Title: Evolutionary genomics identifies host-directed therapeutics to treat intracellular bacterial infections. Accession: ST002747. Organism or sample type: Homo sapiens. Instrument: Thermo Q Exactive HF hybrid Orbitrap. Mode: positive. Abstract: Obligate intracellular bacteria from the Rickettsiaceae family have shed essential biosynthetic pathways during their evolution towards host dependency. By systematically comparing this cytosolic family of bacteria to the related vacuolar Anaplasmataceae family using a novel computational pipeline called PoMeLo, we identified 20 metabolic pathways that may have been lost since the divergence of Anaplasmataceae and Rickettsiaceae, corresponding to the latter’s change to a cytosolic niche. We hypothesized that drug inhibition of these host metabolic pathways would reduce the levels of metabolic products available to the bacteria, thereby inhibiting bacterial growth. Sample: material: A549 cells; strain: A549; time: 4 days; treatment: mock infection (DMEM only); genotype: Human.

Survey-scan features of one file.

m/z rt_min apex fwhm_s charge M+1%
188.1756 8.84 2.3e8 3 1 10
132.0768 8.84 1.4e7 19 1 5
171.1491 8.84 7.7e6 4 1 10
100.0757 8.84 4.8e6 3 1 5
230.1135 8.85 6.6e6 4 - -
216.0631 8.87 1.7e7 3 1 6
100.0757 8.87 3.0e6 4 - -
219.0975 8.88 1.3e7 3 1 8
118.0651 8.90 4.1e6 5 - -
131.1291 8.91 6.8e6 4 1 5
310.1131 8.92 3.3e6 6 1 13
260.1968 8.92 3.2e6 3 1 13
380.1120 8.93 3.0e7 3 1 14
290.1345 8.97 4.7e6 3 1 13
203.1501 8.97 2.0e8 5 1 9
204.1475 8.97 3.1e6 5 1 4
173.0208 9.01 3.4e6 4 1 4
260.1967 9.01 7.9e6 3 1 13
133.0607 9.01 3.3e6 3 1 5
542.3293 9.03 5.0e6 3 1 27
188.1756 9.04 2.3e7 3 1 10
118.0651 9.04 3.9e6 5 - -
503.2732 9.04 3.4e6 4 2 46
308.0907 9.06 4.4e8 3 1 11
615.1745 9.06 1.0e7 3 1 26
77.0213 9.06 4.8e6 3 - -
77.0227 9.06 3.6e6 3 - -
179.0484 9.06 3.6e6 3 1 5
348.0702 9.06 1.5e7 9 1 12
330.0728 9.06 4.4e6 6 1 13
114.0662 9.08 5.5e6 1 - -
279.1679 9.08 3.5e6 3 2 26
218.1135 9.08 7.6e6 3 1 9
251.0695 9.08 3.1e6 4 - -
260.1968 9.11 8.9e6 3 1 13
231.0975 9.12 1.3e7 4 1 10
325.0430 9.13 9.2e6 5 1 10
204.0979 9.14 3.6e6 3 1 7
114.0662 9.15 7.0e6 7 1 5
206.1519 9.18 6.1e6 4 2 21
207.0975 9.18 4.6e6 3 1 8
252.1077 9.18 4.3e6 3 1 11
205.0818 9.18 3.1e6 5 1 10
274.1872 9.18 4.5e6 2 1 12
248.1240 9.18 3.7e6 2 - -
179.1284 9.19 1.0e7 3 2 17
357.2494 9.19 7.7e6 3 1 17
163.0713 9.19 2.9e6 2 - -
134.0447 9.20 4.4e7 3 1 5
185.1284 9.20 1.0e7 3 2 17
369.2494 9.20 9.2e6 4 1 19
170.0923 9.20 6.0e6 3 1 8
88.0393 9.20 3.6e6 2 - -
339.1080 9.20 7.2e6 2 1 10
367.1392 9.21 1.7e8 2 1 11
353.1235 9.21 1.8e7 2 1 8
170.0576 9.21 1.3e7 3 1 5
206.0552 9.21 7.7e6 2 - -
156.0419 9.21 4.5e6 3 - -
550.2052 9.21 3.8e6 2 - -
184.0731 9.22 2.1e9 4 1 5
124.9998 9.22 7.3e6 4 - -
185.0706 9.22 7.0e6 4 - -
86.0964 9.22 5.5e6 4 1 6
98.9841 9.22 4.6e6 6 - -
328.6953 9.25 3.9e6 2 2 38
189.1597 9.28 3.4e7 3 1 10
279.1976 9.28 1.3e7 3 2 25
285.1681 9.28 5.7e6 2 2 32
274.1871 9.28 5.0e6 3 1 11
246.1811 9.29 2.4e7 3 1 12
72.0808 9.33 3.2e6 2 1 5
89.1073 9.33 2.8e6 2 1 4
72.0808 9.34 3.3e6 3 1 5
310.1130 9.35 3.9e6 8 1 13
312.1785 9.36 5.6e6 3 3 46
353.2111 9.36 5.0e6 3 2 39
242.6418 9.36 5.0e6 3 2 21
249.1080 9.38 7.6e6 3 1 9
118.0651 9.40 4.4e6 19 - -
114.0662 9.40 3.7e6 8 - -
136.5895 9.40 3.3e6 2 - -
277.1029 9.40 3.3e6 3 1 15
272.1715 9.40 3.0e6 3 1 12
417.2704 9.40 2.8e6 3 1 22
156.0767 9.42 5.5e7 4 1 7
205.1546 9.42 3.9e7 3 1 9
110.0713 9.42 6.3e6 3 1 5
306.1294 9.42 2.9e6 2 1 10
132.0767 9.43 1.1e7 14 - -
188.1154 9.45 1.0e7 3 2 18
375.2234 9.45 5.2e6 3 1 19
118.0651 9.45 4.0e6 7 - -
282.1180 9.46 3.0e6 3 1 13
175.1188 9.49 1.2e8 2 1 7
182.1628 9.49 6.3e7 2 1 6
181.1565 9.49 8.4e6 2 - -
244.1654 9.49 5.8e6 7 - -
358.1847 9.49 5.6e6 2 1 12
365.2286 9.49 3.1e6 2 1 9
